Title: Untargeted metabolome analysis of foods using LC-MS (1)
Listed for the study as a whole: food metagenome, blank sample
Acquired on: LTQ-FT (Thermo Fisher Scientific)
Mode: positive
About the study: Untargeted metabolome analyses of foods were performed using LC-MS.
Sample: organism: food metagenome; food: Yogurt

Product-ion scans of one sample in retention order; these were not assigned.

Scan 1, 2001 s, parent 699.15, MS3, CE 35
[690.096 69],[685.036 67],[661.631 13],[661.013 38],[650.511 33],[649.815 30],[643.075 19],[641.416 19],[640.535 26],[633.844 17],[601.112 11],[594.610 10],[593.997 28],[591.487 10],[578.606 16],[569.072 100],[560.398 15],[559.648 25],[491.758 12],[356.770 11],[299.156 10],[281.141 15]

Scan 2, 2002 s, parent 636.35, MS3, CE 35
[627.140 52],[625.067 6],[624.285 13],[621.204 12],[615.357 4],[598.641 14],[593.293 8],[592.417 12],[575.747 4],[570.198 9],[569.020 36],[562.893 25],[555.655 3],[531.856 6],[531.191 100],[525.368 18],[504.952 3],[317.065 5],[316.049 26],[271.117 4],[227.093 2],[203.041 15]

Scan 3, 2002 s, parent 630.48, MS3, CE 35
[621.925 9],[621.062 100],[593.607 8],[592.895 37],[587.401 16],[586.731 7],[576.383 9],[572.379 5],[571.415 6],[570.006 43],[569.331 15],[563.012 37],[560.986 12],[557.154 5],[554.939 7],[532.367 11],[525.324 25],[488.463 11],[468.555 6],[316.223 15],[209.559 7],[202.824 6]

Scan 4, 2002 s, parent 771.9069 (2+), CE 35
[1246.840 22],[1245.689 63],[1244.688 100],[1187.734 14],[1186.638 21],[1056.803 12],[1055.711 36],[985.621 13],[984.621 29],[763.521 24],[755.232 9],[700.078 7],[699.183 66],[690.170 6],[685.094 10],[672.706 22],[642.493 10],[623.170 16],[559.441 9],[488.295 11],[357.319 7],[281.247 10]

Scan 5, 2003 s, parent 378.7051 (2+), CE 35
[609.398 7],[514.401 5],[513.286 19],[495.376 18],[494.322 100],[477.418 6],[476.391 10],[400.255 4],[370.829 10],[370.054 89],[360.996 8],[357.356 4],[355.938 15],[339.369 3],[321.370 60],[312.687 8],[305.238 13],[264.155 7],[263.150 62],[251.125 5],[244.100 4],[226.166 12]

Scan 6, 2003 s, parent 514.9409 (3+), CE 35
[700.061 26],[699.224 100],[690.212 3],[642.541 5],[594.247 35],[493.249 4],[466.590 3],[357.295 7]

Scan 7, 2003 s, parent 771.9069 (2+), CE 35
[1414.804 8],[1246.776 30],[1245.714 66],[1244.741 100],[1187.806 21],[1186.667 26],[1056.748 12],[1055.710 24],[985.598 16],[984.608 33],[764.245 9],[763.361 20],[699.715 37],[699.025 51],[690.268 7],[684.972 8],[672.649 20],[623.031 21],[559.427 8],[488.302 13],[299.294 8],[281.250 9]

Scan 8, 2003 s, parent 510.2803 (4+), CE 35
[796.805 5],[796.070 6],[637.354 2],[636.366 100],[630.409 12],[626.971 3],[598.750 8],[532.788 3],[501.747 3]

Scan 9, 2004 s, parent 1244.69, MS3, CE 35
[1227.727 100],[1226.588 8],[1210.381 13],[1199.631 6],[1181.907 3],[1166.648 3],[1116.590 28],[1098.587 17],[1081.518 3],[1070.658 21],[1020.224 3],[984.753 17],[888.321 13],[871.374 8],[843.790 4],[812.707 7],[759.516 5],[757.488 18],[740.349 6],[697.188 12],[672.386 3],[642.462 3]

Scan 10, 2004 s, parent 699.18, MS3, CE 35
[690.566 100],[684.959 45],[677.738 14],[661.157 21],[650.433 20],[649.825 54],[641.648 25],[640.260 25],[633.681 30],[629.536 21],[613.809 15],[605.083 26],[603.530 22],[599.975 25],[585.070 25],[569.692 18],[569.072 82],[560.102 20],[519.620 24],[509.562 26],[484.000 15],[477.428 15]

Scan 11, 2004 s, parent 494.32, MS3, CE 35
[477.379 44],[476.385 100],[466.511 29],[459.406 6],[449.404 5],[433.428 4],[407.422 7],[381.298 21],[379.396 12],[363.293 14],[357.244 2],[351.314 2],[346.638 3],[339.402 14],[322.245 3],[244.358 3]

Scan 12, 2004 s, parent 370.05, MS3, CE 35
[361.527 77],[360.912 30],[355.884 44],[352.397 3],[347.141 34],[338.803 8],[321.263 69],[312.814 12],[297.015 5],[296.191 8],[287.998 3],[287.162 4],[264.112 6],[263.181 100],[251.100 2],[247.869 4],[209.119 5]

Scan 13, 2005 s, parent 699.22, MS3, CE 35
[691.293 20],[690.283 54],[685.670 40],[685.009 80],[681.426 14],[661.472 23],[660.839 15],[650.495 14],[649.702 44],[642.575 22],[641.532 10],[640.640 14],[633.714 29],[628.370 19],[599.741 30],[575.896 12],[569.136 100],[559.912 21],[550.209 16],[520.031 10],[519.376 11],[509.441 12]

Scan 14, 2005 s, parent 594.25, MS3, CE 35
[585.284 100],[580.986 5],[580.074 25],[576.909 7],[556.108 13],[545.159 13],[544.314 21],[536.462 3],[535.705 4],[528.494 4],[519.778 18],[519.135 5],[494.530 15],[486.413 13],[464.952 4],[464.036 69],[454.961 23],[444.858 8],[441.396 4],[430.439 17],[414.387 5],[260.950 9]

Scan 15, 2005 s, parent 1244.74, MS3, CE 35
[1228.751 4],[1227.714 100],[1227.097 44],[1199.639 9],[1184.603 5],[1116.645 32],[1098.799 27],[1081.938 5],[1070.510 13],[1053.634 5],[984.585 15],[967.753 3],[906.453 4],[888.622 10],[871.460 15],[854.571 3],[836.564 3],[821.574 3],[757.405 41],[740.392 7],[611.286 4],[480.322 5]

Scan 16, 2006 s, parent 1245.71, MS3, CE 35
[1228.764 100],[1227.770 49],[1226.612 8],[1211.073 5],[1200.792 25],[1129.925 6],[1116.730 13],[1099.682 23],[1098.621 17],[1082.572 10],[1071.667 14],[1070.693 8],[984.686 8],[888.976 6],[872.425 7],[871.480 8],[808.796 4],[758.512 11],[757.583 30],[724.548 6],[660.055 7],[643.422 5]

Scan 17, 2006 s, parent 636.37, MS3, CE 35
[627.647 5],[626.930 37],[624.945 4],[624.262 9],[621.626 4],[620.900 9],[619.975 5],[598.605 15],[592.405 5],[568.965 56],[563.677 6],[562.792 7],[555.338 3],[554.542 3],[531.953 3],[531.239 100],[525.536 3],[519.170 3],[317.241 4],[316.270 31],[287.892 3],[203.020 8]

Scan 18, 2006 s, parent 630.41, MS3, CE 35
[620.921 100],[615.593 31],[600.814 12],[595.717 16],[593.051 55],[576.971 21],[570.213 11],[569.415 15],[563.180 15],[546.004 9],[526.208 11],[525.141 38],[519.070 8],[511.173 2],[482.053 17],[369.349 9],[318.410 4],[316.212 15],[203.051 8]

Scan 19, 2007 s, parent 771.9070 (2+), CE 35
[1246.671 19],[1245.655 66],[1244.737 100],[1227.770 6],[1187.686 14],[1186.694 24],[1056.674 11],[1055.587 26],[985.660 16],[984.593 33],[763.430 17],[754.638 6],[700.191 12],[699.201 59],[685.243 11],[672.702 17],[642.700 10],[623.156 20],[493.056 6],[488.377 11],[299.269 7],[281.245 6]

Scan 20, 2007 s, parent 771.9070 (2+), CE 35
[1246.700 28],[1245.717 65],[1244.719 100],[1187.723 19],[1186.726 25],[1056.707 17],[1055.683 25],[985.688 16],[984.575 31],[764.193 13],[763.339 27],[700.158 12],[699.214 77],[685.159 7],[672.723 25],[642.651 8],[623.148 22],[559.400 10],[488.419 10],[357.274 6],[299.268 6],[281.321 6]

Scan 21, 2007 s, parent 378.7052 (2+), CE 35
[609.442 10],[591.432 3],[514.358 8],[513.319 26],[495.460 19],[494.357 100],[477.441 5],[476.443 11],[400.305 5],[370.876 7],[370.021 91],[361.239 6],[357.393 5],[355.785 14],[339.351 5],[321.380 60],[312.686 8],[305.220 17],[264.256 6],[263.154 57],[244.139 7],[226.064 12]

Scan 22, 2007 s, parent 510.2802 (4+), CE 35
[1996.696 4],[1960.112 2],[1947.588 2],[1943.971 3],[796.312 8],[674.823 2],[637.542 3],[636.349 100],[630.486 16],[626.921 3],[598.578 8],[532.610 2],[501.718 2]

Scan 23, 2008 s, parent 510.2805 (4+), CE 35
[1999.054 5],[1994.002 3],[1955.012 2],[796.649 5],[796.005 7],[674.716 2],[637.020 3],[636.293 100],[630.419 15],[626.956 3],[598.539 8],[532.594 2],[501.674 4]

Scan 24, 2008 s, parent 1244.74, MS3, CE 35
[1227.753 100],[1226.801 19],[1210.036 4],[1199.690 5],[1116.621 14],[1098.564 11],[1081.662 5],[1070.706 15],[984.505 20],[967.632 4],[870.847 5],[860.574 5],[757.474 34],[740.520 7],[694.675 4],[660.624 4],[659.585 4],[642.283 6],[612.396 3],[611.397 4],[535.317 4],[437.183 4]

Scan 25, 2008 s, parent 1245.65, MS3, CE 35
[1228.640 75],[1227.578 100],[1202.846 6],[1201.868 5],[1200.803 9],[1130.659 6],[1117.645 26],[1116.571 17],[1071.715 7],[1070.621 15],[985.564 6],[984.562 11],[968.528 8],[888.512 11],[872.625 9],[871.627 7],[812.592 6],[758.503 18],[757.523 48],[741.756 5],[740.040 7],[611.392 5]

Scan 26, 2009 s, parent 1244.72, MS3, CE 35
[1227.826 100],[1226.954 26],[1210.729 7],[1210.078 4],[1202.825 5],[1116.588 7],[1098.563 26],[1096.717 3],[1081.440 7],[1070.680 22],[984.603 11],[924.503 3],[888.545 10],[871.680 3],[860.633 4],[821.450 3],[812.584 3],[757.463 22],[740.356 4],[739.365 4],[642.476 6],[611.234 5]

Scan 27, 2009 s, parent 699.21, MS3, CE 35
[691.131 17],[690.108 94],[685.529 58],[684.803 54],[676.793 21],[664.756 12],[660.830 17],[650.767 57],[649.471 42],[643.067 12],[641.370 34],[631.133 10],[617.393 11],[614.546 20],[613.856 20],[599.478 20],[592.238 11],[576.007 13],[570.113 19],[569.175 100],[560.500 15],[511.119 23]

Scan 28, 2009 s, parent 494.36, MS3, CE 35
[477.417 28],[476.369 100],[466.386 25],[450.318 3],[449.476 4],[433.506 4],[407.262 8],[381.311 11],[379.211 6],[363.255 11],[351.444 3],[339.322 15],[251.262 2]

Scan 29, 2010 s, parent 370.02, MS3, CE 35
[361.847 20],[361.138 92],[358.378 3],[356.075 24],[352.408 7],[347.438 18],[326.180 5],[322.349 5],[321.291 83],[312.611 23],[296.577 15],[269.199 2],[264.134 11],[263.139 100],[251.219 5],[209.109 4]

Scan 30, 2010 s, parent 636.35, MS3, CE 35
[627.132 31],[624.769 5],[621.639 5],[620.851 10],[616.033 2],[598.849 9],[592.822 7],[575.218 4],[570.879 3],[569.808 5],[568.909 62],[563.252 6],[555.542 4],[553.569 2],[531.414 100],[525.514 11],[516.317 3],[317.281 2],[316.129 21],[203.009 10]

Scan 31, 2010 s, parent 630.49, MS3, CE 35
[621.985 18],[621.090 100],[619.041 28],[617.795 9],[615.718 29],[592.974 26],[587.203 8],[570.418 11],[569.420 21],[567.401 9],[564.227 34],[563.143 11],[531.096 18],[528.555 8],[525.200 38],[488.847 8],[404.919 5],[384.935 17],[316.045 10],[276.365 4],[203.500 16],[181.042 4]

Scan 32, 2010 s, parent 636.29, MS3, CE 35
[626.928 44],[624.433 15],[621.797 9],[621.024 15],[620.188 4],[615.889 7],[604.271 4],[598.683 15],[575.282 6],[570.800 3],[568.960 66],[562.759 13],[549.730 3],[532.773 2],[531.219 100],[525.195 5],[504.982 2],[316.248 30],[312.163 3],[271.163 7],[204.123 3],[202.912 12]

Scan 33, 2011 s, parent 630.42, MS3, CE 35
[622.299 7],[620.956 12],[619.574 19],[618.937 16],[618.146 39],[615.255 40],[612.975 19],[609.601 24],[598.322 6],[595.740 14],[592.816 66],[578.097 8],[570.606 10],[569.575 81],[562.465 19],[553.901 34],[549.873 15],[526.649 10],[525.248 100],[428.186 6],[316.169 22],[202.950 10]

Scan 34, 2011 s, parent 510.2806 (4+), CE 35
[1997.839 4],[1993.210 3],[1978.980 4],[1972.112 3],[1968.151 10],[1914.459 2],[852.757 2],[796.315 11],[674.750 2],[636.303 100],[630.374 17],[626.997 4],[598.587 9],[592.775 2],[532.473 2],[501.777 3]

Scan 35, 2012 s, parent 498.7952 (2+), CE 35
[864.623 4],[847.542 4],[751.539 4],[750.523 16],[741.555 4],[740.427 16],[733.577 17],[732.567 5],[637.473 10],[621.586 6],[620.507 25],[619.851 10],[544.325 4],[507.459 4],[490.504 31],[489.880 100],[481.571 28],[473.290 7],[436.331 5],[432.951 4],[360.148 19],[247.112 7]

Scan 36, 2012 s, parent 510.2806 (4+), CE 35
[1990.997 2],[1978.585 6],[1974.210 2],[797.171 2],[796.315 11],[674.877 3],[638.232 2],[636.693 100],[636.068 57],[630.904 12],[630.259 12],[627.120 4],[599.392 2],[598.703 11],[592.686 2],[569.086 3],[532.665 4],[501.737 4]

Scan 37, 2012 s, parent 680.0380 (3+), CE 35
[1983.607 7],[1974.191 7],[1905.106 7],[954.648 21],[953.869 100],[897.346 42],[888.241 10],[862.813 28],[861.991 15],[854.576 8],[853.899 13],[852.882 10],[798.349 79],[797.132 11],[796.245 51],[787.311 9],[668.649 9],[640.762 7],[636.385 53],[630.400 19],[626.985 14],[444.355 13]

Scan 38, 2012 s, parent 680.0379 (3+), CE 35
[1997.182 18],[1995.161 16],[1980.539 19],[1934.150 8],[954.836 8],[953.822 100],[897.634 23],[897.012 24],[888.055 11],[862.313 37],[853.782 25],[852.764 11],[798.191 82],[796.229 60],[787.249 9],[668.767 9],[640.729 9],[636.271 49],[630.280 27],[626.901 21],[531.329 9],[444.305 11]

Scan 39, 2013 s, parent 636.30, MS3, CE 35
[626.957 22],[624.416 7],[622.610 3],[621.474 9],[620.667 8],[615.570 2],[598.903 4],[598.202 6],[592.576 11],[568.863 39],[562.875 9],[555.766 2],[531.271 100],[525.366 6],[515.792 3],[316.208 17],[202.987 8]

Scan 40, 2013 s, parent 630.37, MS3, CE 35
[620.939 85],[614.622 14],[607.261 13],[605.924 9],[601.952 16],[594.853 8],[592.634 67],[577.127 23],[569.945 10],[569.328 100],[562.955 23],[560.683 22],[549.538 32],[531.024 19],[525.318 26],[519.690 11],[486.769 12],[459.136 20],[346.007 6],[316.216 30],[228.784 7],[203.310 18]

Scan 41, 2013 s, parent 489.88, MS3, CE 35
[481.410 100],[472.693 8],[467.452 2],[436.422 2],[435.478 3],[432.964 4],[423.980 7],[409.829 4],[367.125 5],[361.241 2],[360.229 15],[247.209 6],[228.075 3]

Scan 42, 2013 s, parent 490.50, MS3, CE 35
[482.537 2],[481.428 100],[472.862 11],[436.384 2],[435.407 6],[432.979 3],[424.071 5],[415.270 2],[410.143 4],[366.902 3],[360.200 16],[343.357 6],[247.138 4],[239.271 2],[228.055 3]

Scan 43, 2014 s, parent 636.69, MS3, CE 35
[627.618 7],[626.940 40],[624.907 9],[624.122 7],[621.594 12],[620.839 16],[616.130 3],[607.872 4],[598.937 8],[593.192 4],[592.519 9],[587.145 8],[569.593 12],[568.831 36],[563.526 4],[555.600 5],[532.126 4],[531.304 100],[525.290 5],[316.170 23],[271.057 5],[203.011 15]

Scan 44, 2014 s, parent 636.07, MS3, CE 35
[626.986 43],[625.254 5],[624.524 31],[621.123 49],[603.826 8],[601.186 5],[598.670 11],[593.144 6],[592.538 6],[570.442 4],[569.553 5],[568.847 60],[563.075 10],[555.632 8],[550.549 8],[531.257 100],[525.873 4],[525.063 14],[487.987 4],[316.231 42],[271.267 6],[202.970 10]

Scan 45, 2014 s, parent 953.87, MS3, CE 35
[945.083 4],[940.282 2],[936.299 12],[897.082 2],[854.988 5],[853.708 3],[853.005 6],[852.372 2],[846.449 5],[798.452 8],[797.281 3],[796.336 100],[787.371 12],[783.691 3],[782.028 3],[765.734 5],[752.701 3],[699.256 2],[697.049 8],[640.590 4]

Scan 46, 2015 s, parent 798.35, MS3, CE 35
[789.741 4],[784.406 2],[776.568 4],[772.172 3],[766.570 2],[752.054 2],[732.911 3],[698.048 2],[697.294 8],[641.266 25],[640.524 100],[632.571 2],[631.814 21],[627.134 5],[623.399 6],[618.858 4],[601.600 3],[592.186 5],[576.495 3],[519.762 3],[479.293 4]

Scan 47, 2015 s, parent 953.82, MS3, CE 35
[939.999 6],[935.749 6],[931.776 4],[910.365 5],[897.224 4],[861.979 4],[854.526 3],[853.234 4],[852.611 8],[815.663 2],[798.174 6],[797.398 3],[796.261 100],[787.282 27],[783.565 5],[752.662 4],[747.663 4],[739.708 3],[697.359 4],[640.985 10],[631.585 4]

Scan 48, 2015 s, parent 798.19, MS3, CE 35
[789.688 6],[781.005 3],[780.284 11],[772.130 3],[767.656 3],[706.628 3],[697.128 15],[674.245 3],[646.107 2],[641.080 35],[640.443 100],[632.478 5],[631.593 13],[626.594 4],[622.727 7],[613.500 5],[592.402 5],[583.967 4],[581.140 3],[576.893 3],[574.875 7],[525.894 4]

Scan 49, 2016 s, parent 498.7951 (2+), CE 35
[864.508 4],[847.441 4],[751.583 4],[750.539 12],[740.483 18],[734.476 5],[733.546 16],[732.589 4],[637.505 8],[620.503 21],[619.639 6],[507.177 6],[490.532 29],[489.912 100],[482.054 9],[481.356 20],[473.306 7],[436.318 4],[424.159 5],[360.217 20],[247.185 7],[239.142 4]

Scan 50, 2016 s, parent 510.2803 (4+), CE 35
[1998.992 3],[1991.447 3],[1987.298 4],[1980.894 2],[796.260 10],[674.543 3],[637.437 3],[636.302 100],[630.369 18],[626.954 4],[598.605 11],[501.730 3]

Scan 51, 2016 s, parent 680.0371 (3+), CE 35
[1986.207 43],[1964.936 33],[1940.443 12],[954.675 28],[953.903 100],[898.151 9],[897.248 34],[888.681 12],[862.696 21],[862.091 19],[854.461 10],[853.749 18],[852.851 10],[799.143 13],[798.276 65],[796.274 56],[787.419 11],[636.342 70],[630.442 29],[627.106 20],[531.325 11],[444.399 10]

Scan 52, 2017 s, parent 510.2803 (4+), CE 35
[1996.486 3],[1985.771 6],[1962.839 3],[1927.652 4],[888.430 2],[852.934 2],[797.187 3],[796.315 7],[637.780 2],[636.504 100],[635.856 3],[630.742 12],[630.036 5],[627.096 3],[598.854 10],[501.848 4]

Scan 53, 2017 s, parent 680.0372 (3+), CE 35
[1981.736 10],[1972.355 7],[1962.917 14],[953.825 100],[897.322 45],[888.336 13],[862.312 37],[853.832 18],[852.802 9],[798.189 72],[796.664 25],[796.007 39],[787.044 7],[668.688 8],[636.305 53],[630.382 23],[627.055 19],[621.167 7],[598.616 10],[568.890 9],[531.233 12],[444.334 13]

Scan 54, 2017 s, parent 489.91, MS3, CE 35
[481.461 100],[473.436 3],[472.733 3],[435.349 6],[432.756 7],[424.354 4],[410.057 2],[366.843 2],[360.208 9],[343.237 4],[342.250 2],[247.172 4],[230.098 2],[228.056 4]

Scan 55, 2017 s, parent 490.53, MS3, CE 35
[482.013 14],[481.389 100],[473.309 9],[472.356 3],[467.513 5],[435.424 8],[432.944 12],[424.543 6],[415.281 5],[409.872 4],[367.019 2],[360.375 17],[247.052 5],[228.091 2]

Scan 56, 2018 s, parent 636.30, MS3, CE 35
[627.672 4],[626.833 52],[624.963 3],[624.347 16],[621.305 34],[615.598 12],[607.083 3],[598.561 15],[592.656 10],[586.570 6],[570.326 5],[568.932 73],[562.963 18],[545.589 3],[533.357 3],[531.251 100],[505.330 3],[317.146 3],[316.188 35],[270.993 6],[242.878 4],[203.041 17]

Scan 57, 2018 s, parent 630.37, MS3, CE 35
[620.860 79],[615.552 43],[602.120 11],[592.741 51],[586.497 24],[569.652 25],[563.076 100],[560.340 48],[525.177 72],[502.850 32],[497.290 20],[427.364 4],[316.171 45],[294.087 13],[268.287 5],[231.099 4],[202.970 28],[197.972 12]

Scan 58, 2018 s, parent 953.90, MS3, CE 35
[945.061 2],[935.699 3],[922.334 2],[897.177 4],[839.741 3],[813.037 3],[808.499 2],[798.345 8],[797.159 10],[796.180 100],[789.104 5],[788.383 2],[787.496 24],[781.349 2],[778.178 3],[773.002 3],[770.064 2],[764.927 3],[738.644 2],[698.934 3],[697.407 3],[562.216 3]

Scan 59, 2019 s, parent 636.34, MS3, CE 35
[627.417 23],[621.454 57],[616.864 11],[607.625 10],[598.600 12],[586.891 8],[570.678 13],[569.004 64],[555.887 23],[555.237 27],[532.117 12],[531.384 100],[497.693 16],[492.767 11],[413.295 6],[343.813 7],[318.426 3],[316.172 17],[210.890 3],[204.054 4],[202.950 21]

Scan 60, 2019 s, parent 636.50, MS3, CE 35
[628.418 4],[627.089 57],[624.404 22],[621.717 19],[620.823 16],[619.395 4],[618.277 4],[616.123 8],[615.089 4],[607.587 5],[598.874 6],[592.762 4],[570.751 4],[569.594 22],[568.842 69],[562.767 10],[531.898 13],[531.233 100],[525.388 4],[317.245 6],[316.134 31],[202.974 6]
